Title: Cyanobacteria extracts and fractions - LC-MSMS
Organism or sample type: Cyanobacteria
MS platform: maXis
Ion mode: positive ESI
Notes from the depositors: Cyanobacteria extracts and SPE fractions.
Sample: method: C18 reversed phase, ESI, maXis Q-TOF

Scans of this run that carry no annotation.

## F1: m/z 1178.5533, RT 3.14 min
- 473.2011;19
- 505.2016;28
- 565.7584;43
- 566.2543;28
- 597.7571;123
- 598.2557;100
- 598.7555;45
- 599.2574;18
- 929.4448;72
- 930.4497;44
- 993.4423;63
- 994.4474;23
- 1114.5538;453
- 1115.5565;276
- 1116.5571;96
- 1117.5605;24
- 1178.5525;999

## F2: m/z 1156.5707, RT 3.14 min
- 140.0835;192
- 168.0807;678
- 223.1276;115
- 241.1395;75
- 243.0642;469
- 251.1235;201
- 326.1054;161
- 334.1662;311
- 408.2427;177
- 417.2067;194
- 420.1518;702
- 421.1542;144
- 436.2388;999
- 437.2413;272
- 503.1935;288
- 504.1952;83
- 602.3175;352
- 603.3203;113
- 703.3166;154
- 896.4799;75
- 953.4497;117
- 954.4572;76
- 1074.5612;153
- 1075.5648;94
- 1138.5592;826
- 1139.5627;567
- 1140.5641;220
- 1141.5619;85

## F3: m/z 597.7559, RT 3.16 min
- 150.0687;87
- 464.1951;43
- 473.2011;999
- 473.7025;568
- 474.2035;158
- 474.7033;47
- 505.2011;298
- 505.7023;184
- 506.2020;69
- 565.7555;239
- 566.2574;153
- 566.7593;66
- 568.7646;106
- 569.2645;47
- 597.7552;270

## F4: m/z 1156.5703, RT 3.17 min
- 140.0830;220
- 162.0336;81
- 168.0809;734
- 179.0616;88
- 223.1270;148
- 243.0643;526
- 251.1245;185
- 326.1059;152
- 334.1665;310
- 356.1518;85
- 408.2437;162
- 417.2065;196
- 420.1526;780
- 421.1553;174
- 436.2383;999
- 437.2421;244
- 503.1925;327
- 504.1936;89
- 602.3189;341
- 603.3206;132
- 703.3140;177
- 953.4487;140
- 954.4513;89
- 1074.5614;152
- 1075.5603;85
- 1138.5582;850
- 1139.5635;502
- 1140.5636;209

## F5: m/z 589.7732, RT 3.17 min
- 70.0332;126
- 140.0829;999
- 141.0880;85
- 150.0688;290
- 151.0651;106
- 162.0333;90
- 168.0805;509
- 169.0841;71
- 179.0615;138
- 186.0927;86
- 208.0756;157
- 243.0649;155
- 417.2066;89
- 420.1522;72
- 456.2121;308
- 456.7150;143
- 457.2107;82
- 460.2267;180
- 460.7283;97
- 488.2150;81
- 513.7451;108
- 514.2474;70
- 534.7707;151
- 535.2709;131
- 548.7673;687
- 549.2698;536
- 549.7712;161
- 580.7657;70

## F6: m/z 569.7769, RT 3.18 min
- 70.0331;166
- 106.0372;81
- 140.0832;999
- 141.0858;104
- 150.0686;521
- 151.0685;78
- 156.0798;77
- 168.0807;838
- 169.0833;78
- 179.0612;88
- 186.0927;124
- 223.1281;88
- 243.0647;69
- 251.1239;134
- 295.1534;95
- 296.1494;83
- 334.1669;166
- 356.6781;69
- 414.2109;87
- 417.2069;301
- 418.2108;64
- 435.2295;108
- 436.2378;169
- 449.2352;94
- 462.2301;56
- 474.2083;160
- 474.7100;111
- 566.7633;68

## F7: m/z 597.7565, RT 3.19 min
- 150.0683;105
- 423.6692;43
- 464.1964;49
- 473.2007;999
- 473.7021;555
- 474.2033;160
- 474.7034;40
- 476.2081;42
- 505.2003;294
- 505.7022;193
- 506.2028;69
- 565.7563;216
- 566.2574;141
- 566.7607;53
- 568.7647;105
- 569.2648;60
- 597.7558;243

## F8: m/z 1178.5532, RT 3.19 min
- 473.2000;41
- 505.1975;28
- 505.7047;26
- 565.7576;32
- 597.7568;90
- 598.2571;67
- 598.7589;25
- 929.4435;95
- 930.4485;57
- 993.4434;52
- 994.4424;28
- 1114.5547;529
- 1115.5554;310
- 1116.5574;106
- 1117.5548;32
- 1178.5525;999

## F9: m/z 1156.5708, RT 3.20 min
- 140.0832;237
- 162.0329;97
- 168.0807;722
- 223.1275;100
- 241.1403;70
- 243.0645;424
- 251.1249;149
- 326.1070;141
- 334.1650;314
- 356.1516;71
- 408.2417;161
- 417.2074;143
- 420.1521;667
- 421.1569;180
- 436.2379;999
- 437.2426;222
- 503.1926;304
- 504.1972;86
- 602.3188;310
- 603.3212;87
- 703.3158;115
- 896.4816;69
- 953.4530;111
- 1074.5608;118
- 1075.5640;98
- 1138.5599;790
- 1139.5612;541
- 1140.5616;213

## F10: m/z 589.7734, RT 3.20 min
- 70.0331;118
- 140.0831;999
- 141.0856;150
- 150.0686;288
- 151.0642;130
- 168.0806;509
- 179.0605;91
- 186.0939;92
- 208.0759;121
- 243.0650;145
- 333.1728;76
- 367.6717;88
- 417.2073;108
- 420.1529;88
- 436.2398;75
- 456.2122;380
- 456.7132;135
- 457.2078;70
- 460.2265;137
- 488.2115;83
- 513.7452;137
- 514.2496;87
- 534.7703;214
- 535.2679;101
- 545.7463;75
- 548.7690;736
- 549.2699;503
- 549.7680;201

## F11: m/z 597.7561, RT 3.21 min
- 150.0681;123
- 208.0789;41
- 464.1942;60
- 464.6984;43
- 473.2014;999
- 473.7021;534
- 474.2026;182
- 476.2088;43
- 505.2001;290
- 505.7009;171
- 506.2021;58
- 565.7562;213
- 566.2571;133
- 566.7582;62
- 568.7642;97
- 569.2672;62
- 597.7563;260

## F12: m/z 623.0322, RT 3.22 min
- 289.9308;44
- 331.9442;87
- 351.9522;51
- 373.9567;37
- 393.9636;157
- 413.9698;98
- 415.9654;97
- 455.9815;143
- 457.9789;48
- 475.9886;163
- 477.9854;287
- 478.9805;39
- 540.0035;806
- 541.0054;101
- 558.0156;275
- 623.0320;999

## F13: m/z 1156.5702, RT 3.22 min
- 140.0829;251
- 168.0808;543
- 169.0828;98
- 179.0615;101
- 241.1399;177
- 243.0643;422
- 251.1231;177
- 326.1091;135
- 334.1674;346
- 352.1768;102
- 356.1499;95
- 408.2425;144
- 417.2036;175
- 420.1523;737
- 421.1579;175
- 436.2370;999
- 437.2419;182
- 503.1923;311
- 504.1950;93
- 602.3176;252
- 603.3197;185
- 703.3099;160
- 953.4543;143
- 1074.5562;144
- 1075.5619;130
- 1138.5634;749
- 1139.5640;492
- 1140.5763;205

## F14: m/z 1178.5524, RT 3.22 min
- 339.1931;30
- 597.7656;47
- 929.4399;102
- 930.4359;58
- 931.4818;23
- 993.4391;49
- 994.4136;21
- 994.4787;23
- 1015.4785;27
- 1114.5549;518
- 1115.5582;347
- 1116.5631;111
- 1117.5493;52
- 1132.5360;50
- 1133.5483;37
- 1178.5563;999

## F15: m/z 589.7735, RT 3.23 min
- 70.0338;137
- 140.0829;999
- 141.0875;123
- 150.0697;411
- 151.0646;128
- 162.0328;92
- 168.0814;350
- 179.0636;121
- 186.0947;79
- 208.0768;206
- 243.0618;171
- 333.1681;141
- 382.1256;78
- 420.1468;77
- 456.2112;353
- 456.7149;213
- 460.2261;172
- 460.7290;116
- 513.7449;101
- 514.2445;88
- 515.2463;88
- 534.7697;213
- 535.2679;244
- 548.7695;596
- 549.2692;554
- 549.7664;78
- 557.7700;87
- 580.7635;142

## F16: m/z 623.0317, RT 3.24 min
- 125.9657;38
- 269.9242;43
- 289.9305;75
- 290.9152;37
- 329.9454;39
- 331.9434;100
- 351.9515;69
- 353.9469;39
- 393.9633;194
- 413.9711;125
- 415.9654;130
- 455.9816;169
- 457.9787;57
- 475.9888;222
- 477.9852;366
- 540.0034;878
- 541.0055;83
- 558.0161;267
- 623.0322;999

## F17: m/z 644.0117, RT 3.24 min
- 602.0175;166
- 603.0295;52
- 644.0114;999

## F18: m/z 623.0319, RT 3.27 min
- 269.9232;37
- 289.9312;57
- 331.9445;99
- 351.9507;62
- 353.9466;49
- 393.9635;169
- 413.9707;121
- 415.9649;121
- 455.9826;137
- 457.9801;39
- 475.9899;179
- 477.9850;318
- 540.0038;782
- 541.0051;110
- 558.0155;250
- 623.0322;999

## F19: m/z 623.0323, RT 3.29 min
- 269.9232;43
- 289.9307;46
- 331.9427;92
- 351.9510;75
- 393.9637;178
- 395.9605;39
- 413.9694;107
- 415.9666;99
- 455.9816;168
- 457.9782;51
- 475.9899;197
- 477.9849;326
- 478.9830;38
- 540.0040;847
- 541.0071;92
- 558.0153;285
- 623.0323;999

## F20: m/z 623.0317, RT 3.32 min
- 287.9361;43
- 289.9312;60
- 290.9138;44
- 331.9428;101
- 351.9504;82
- 393.9628;168
- 413.9704;129
- 415.9648;116
- 455.9833;169
- 457.9772;59
- 475.9893;190
- 477.9857;326
- 540.0034;925
- 541.0055;111
- 558.0144;285
- 623.0319;999

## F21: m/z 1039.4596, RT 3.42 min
- 209.1126;504
- 227.9856;166
- 229.9841;155
- 277.1732;118
- 282.1333;132
- 298.1658;108
- 308.1490;760
- 309.1537;166
- 322.1964;131
- 326.1601;845
- 327.1671;100
- 352.0418;144
- 373.0706;91
- 393.2438;136
- 421.2365;96
- 439.2489;999
- 440.2573;205
- 464.1136;600
- 465.1138;327
- 466.1132;919
- 467.1133;225
- 534.1725;100
- 579.1996;104
- 777.3206;134
- 880.3807;111
- 1019.4534;230
- 1021.4535;244
- 1022.4495;150

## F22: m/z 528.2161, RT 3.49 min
- 114.0646;429
- 120.0541;171
- 142.0623;910
- 167.0596;170
- 170.0754;864
- 185.0716;525
- 215.1015;438
- 216.1031;146
- 226.1385;140
- 227.9850;999
- 229.9824;750
- 238.1010;158
- 254.1388;219
- 298.1645;437
- 299.1625;162
- 308.1482;601
- 309.1499;149
- 311.1674;171
- 326.1608;355
- 328.1947;228
- 375.0696;263
- 376.7145;322
- 385.7231;220
- 410.2317;192
- 411.2344;170
- 421.2420;174
- 468.2543;171
- 512.2881;146

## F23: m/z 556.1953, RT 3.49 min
- 227.9849;397
- 228.9885;68
- 229.9840;387
- 273.1087;73
- 295.1253;85
- 304.1306;55
- 333.1407;58
- 346.1521;52
- 347.1418;55
- 355.1561;113
- 369.1519;75
- 378.1615;115
- 386.0312;202
- 388.0280;160
- 389.0300;51
- 496.6531;89
- 507.2232;88
- 524.1748;93
- 525.1782;73
- 533.1805;131
- 534.1815;113
- 534.6849;66
- 545.2371;190
- 546.1898;146
- 546.6876;98
- 547.1891;132
- 547.6901;112
- 556.1941;999

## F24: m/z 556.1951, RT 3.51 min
- 227.9861;561
- 228.9877;80
- 229.9834;650
- 230.9874;82
- 273.1115;126
- 304.1245;106
- 333.1423;150
- 346.1501;84
- 347.1420;100
- 355.1547;120
- 369.1549;107
- 386.0282;285
- 387.0336;90
- 388.0276;309
- 496.6524;100
- 497.6512;100
- 507.2219;174
- 524.1751;81
- 525.1736;119
- 533.1794;142
- 534.1868;131
- 534.6862;84
- 545.2366;170
- 546.1909;130
- 546.2436;96
- 546.6981;84
- 547.1859;191
- 556.1924;999

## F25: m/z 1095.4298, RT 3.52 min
- 1049.3848;34
- 1075.4285;30
- 1093.4309;733
- 1095.4293;999

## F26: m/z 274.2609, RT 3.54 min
- 70.0357;28
- 84.9294;69
- 88.0462;83
- 102.9406;18
- 106.0591;65
- 115.9736;30
- 152.9233;32
- 158.9116;18
- 162.8984;20
- 174.8733;19
- 176.9156;20
- 194.9172;43
- 206.9100;20
- 210.9291;20
- 212.2254;22
- 212.9300;35
- 230.2328;23
- 256.2481;217
- 257.2450;19
- 274.2602;999

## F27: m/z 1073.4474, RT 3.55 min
- 215.1023;186
- 227.9883;93
- 229.9798;97
- 243.0981;353
- 244.0985;69
- 308.1498;741
- 309.1507;141
- 326.1605;939
- 327.1631;140
- 373.0641;77
- 375.0657;66
- 411.2529;73
- 439.2488;999
- 440.2523;153
- 441.2609;76
- 498.0965;564
- 499.1043;204
- 500.0965;724
- 501.1014;130
- 613.1810;68
- 813.3071;92
- 912.3540;111
- 913.3585;84
- 914.3602;135
- 1053.4491;81
- 1054.4863;67
- 1055.4489;105
- 1056.4401;81

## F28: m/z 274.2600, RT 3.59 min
- 84.9286;36
- 88.0448;72
- 98.9594;18
- 99.9583;32
- 102.0640;36
- 106.0553;32
- 134.8983;37
- 159.0962;21
- 192.9189;25
- 193.9539;20
- 198.1273;18
- 212.2198;32
- 230.2312;38
- 256.2482;203
- 257.2527;42
- 274.2599;999

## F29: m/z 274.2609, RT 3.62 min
- 70.0325;25
- 84.9314;60
- 88.0468;90
- 97.9627;26
- 99.9586;20
- 106.0592;110
- 114.8924;32
- 158.9086;38
- 194.9274;29
- 208.9034;25
- 212.9275;28
- 230.2300;21
- 230.9398;20
- 231.2323;29
- 232.9094;32
- 250.9292;24
- 256.2488;179
- 257.2496;41
- 274.2607;999

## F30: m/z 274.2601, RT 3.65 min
- 70.0325;42
- 71.0522;19
- 84.9295;19
- 86.0298;19
- 88.0456;109
- 102.9410;30
- 106.0589;72
- 140.8934;48
- 158.9051;65
- 170.9372;40
- 186.9074;51
- 188.9461;21
- 212.2231;21
- 214.8978;22
- 228.2225;21
- 230.2320;43
- 242.9741;19
- 250.9208;20
- 256.2491;227
- 257.2546;45
- 274.2596;999

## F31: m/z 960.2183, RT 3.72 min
- 339.1841;675
- 340.1819;102
- 341.1970;94
- 343.2176;64
- 357.1944;51
- 358.1931;60
- 546.1756;45
- 644.0094;999
- 645.0177;161

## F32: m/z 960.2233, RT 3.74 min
- 158.9377;62
- 299.0504;55
- 339.1825;439
- 340.1836;98
- 341.1985;349
- 561.9526;63
- 622.0162;55
- 644.0110;999
- 645.0138;145

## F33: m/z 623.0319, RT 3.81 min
- 269.9224;44
- 289.9308;52
- 290.9141;42
- 331.9442;91
- 333.9388;36
- 351.9515;68
- 353.9458;51
- 393.9629;155
- 395.9617;38
- 413.9702;108
- 415.9652;93
- 455.9828;162
- 457.9789;43
- 475.9880;196
- 477.9846;330
- 478.9838;40
- 540.0035;847
- 541.0070;83
- 558.0143;258
- 623.0325;999

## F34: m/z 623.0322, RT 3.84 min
- 269.9229;44
- 289.9320;53
- 290.9127;40
- 331.9428;105
- 351.9496;65
- 373.9559;43
- 393.9636;185
- 413.9712;123
- 415.9659;108
- 455.9825;166
- 457.9811;60
- 475.9881;191
- 477.9855;317
- 540.0037;865
- 541.0067;95
- 558.0149;268
- 623.0323;999

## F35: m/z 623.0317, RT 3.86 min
- 269.9220;38
- 289.9300;64
- 291.9258;38
- 329.9464;39
- 331.9436;90
- 351.9502;74
- 353.9465;39
- 373.9574;47
- 393.9639;180
- 413.9716;150
- 415.9652;130
- 455.9824;180
- 457.9796;58
- 475.9890;208
- 477.9855;351
- 478.9826;47
- 540.0042;906
- 541.0064;88
- 558.0155;280
- 623.0324;999

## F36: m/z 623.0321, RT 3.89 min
- 269.9237;39
- 289.9311;68
- 329.9487;39
- 331.9443;107
- 351.9505;80
- 353.9485;41
- 393.9631;191
- 395.9614;39
- 413.9704;115
- 415.9658;116
- 455.9825;194
- 457.9786;55
- 475.9896;195
- 477.9850;326
- 540.0041;894
- 541.0060;118
- 558.0151;300
- 623.0322;999

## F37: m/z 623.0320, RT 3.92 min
- 269.9245;37
- 289.9312;54
- 331.9442;93
- 351.9504;82
- 353.9453;44
- 393.9622;170
- 413.9700;110
- 415.9659;110
- 455.9832;161
- 457.9808;42
- 475.9883;175
- 477.9838;303
- 540.0032;855
- 541.0064;99
- 558.0143;276
- 623.0312;999

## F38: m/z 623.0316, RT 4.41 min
- 269.9227;48
- 289.9300;66
- 291.9283;37
- 331.9430;104
- 351.9509;72
- 353.9465;43
- 393.9632;228
- 395.9603;45
- 413.9704;117
- 415.9666;125
- 455.9828;184
- 457.9797;58
- 475.9900;201
- 477.9859;354
- 540.0031;861
- 541.0060;105
- 558.0153;291
- 623.0311;999

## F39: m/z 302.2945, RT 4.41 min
- 88.0462;33
- 102.0625;68
- 103.0648;20
- 105.0419;23
- 106.0584;48
- 107.0568;25
- 130.9743;24
- 138.9826;20
- 145.0771;28
- 156.0701;24
- 161.0757;27
- 250.9622;21
- 284.2838;167
- 285.2871;29
- 302.2945;999

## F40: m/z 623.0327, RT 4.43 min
- 289.9300;51
- 331.9425;117
- 351.9502;76
- 393.9633;171
- 413.9705;104
- 415.9657;100
- 455.9815;121
- 457.9778;42
- 475.9896;199
- 477.9851;298
- 540.0040;817
- 541.0071;101
- 558.0158;269
- 623.0321;999

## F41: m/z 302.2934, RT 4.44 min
- 70.0325;48
- 88.0462;79
- 106.0585;116
- 107.0578;38
- 130.9761;54
- 145.0770;54
- 199.1281;40
- 240.2508;39
- 254.9207;34
- 284.2824;100
- 302.2935;999

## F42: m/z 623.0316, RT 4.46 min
- 269.9238;49
- 287.9340;35
- 289.9318;55
- 291.9260;44
- 331.9433;106
- 351.9508;69
- 353.9474;42
- 373.9542;41
- 393.9638;188
- 395.9594;44
- 413.9694;137
- 415.9650;122
- 455.9827;161
- 457.9769;40
- 475.9883;181
- 477.9843;365
- 478.9861;40
- 540.0035;812
- 541.0057;106
- 558.0152;300
- 623.0318;999

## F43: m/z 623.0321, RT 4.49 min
- 269.9241;40
- 287.9350;37
- 289.9308;55
- 290.9142;38
- 331.9438;113
- 351.9496;76
- 353.9484;48
- 373.9568;48
- 393.9627;202
- 395.9615;40
- 413.9715;103
- 415.9668;100
- 455.9828;178
- 457.9800;52
- 475.9905;212
- 477.9859;335
- 478.9867;39
- 540.0044;882
- 541.0076;98
- 558.0152;263
- 623.0323;999

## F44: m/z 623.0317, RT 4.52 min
- 269.9234;37
- 287.9352;41
- 289.9303;54
- 331.9418;97
- 351.9520;59
- 393.9629;188
- 413.9704;102
- 415.9658;103
- 455.9821;174
- 457.9776;44
- 475.9893;166
- 477.9852;304
- 540.0042;802
- 541.0057;104
- 558.0159;273
- 559.0197;38
- 623.0323;999

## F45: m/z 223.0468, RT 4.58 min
- 132.9874;65
- 140.9360;89
- 166.9980;50
- 168.9457;43
- 176.9594;100
- 190.9813;526
- 191.9816;70
- 192.9797;122
- 194.9743;54
- 196.9613;43
- 207.0140;999
- 208.0155;130
- 208.9930;552
- 209.9948;122
- 214.9734;59

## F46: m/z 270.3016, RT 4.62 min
- 102.0999;35
- 132.9021;14
- 184.1862;24
- 186.2017;329
- 187.2041;40
- 270.3015;999

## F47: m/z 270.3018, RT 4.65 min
- 102.0996;43
- 184.1861;32
- 186.2018;304
- 187.2066;43
- 270.3021;999

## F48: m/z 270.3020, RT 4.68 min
- 102.0993;17
- 184.1879;31
- 186.2022;300
- 187.2058;64
- 188.8975;15
- 226.2382;14
- 270.3014;999

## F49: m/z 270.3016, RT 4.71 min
- 83.0297;13
- 83.0595;13
- 84.9299;14
- 98.9578;12
- 102.1000;46
- 117.9680;13
- 132.9018;12
- 158.9113;12
- 160.9022;22
- 184.1880;52
- 186.2017;271
- 187.2077;40
- 204.9395;15
- 226.2351;18
- 270.3016;999

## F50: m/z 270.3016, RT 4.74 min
- 84.9264;37
- 132.9056;24
- 160.9034;25
- 184.1850;41
- 186.2016;212
- 187.2041;87
- 196.9267;28
- 270.3015;999

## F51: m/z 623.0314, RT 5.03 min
- 287.9329;38
- 289.9306;66
- 331.9420;101
- 351.9498;65
- 393.9630;179
- 413.9688;117
- 415.9669;98
- 455.9839;157
- 457.9767;43
- 475.9885;178
- 477.9855;339
- 478.9822;42
- 540.0036;838
- 541.0067;83
- 558.0149;298
- 623.0316;999
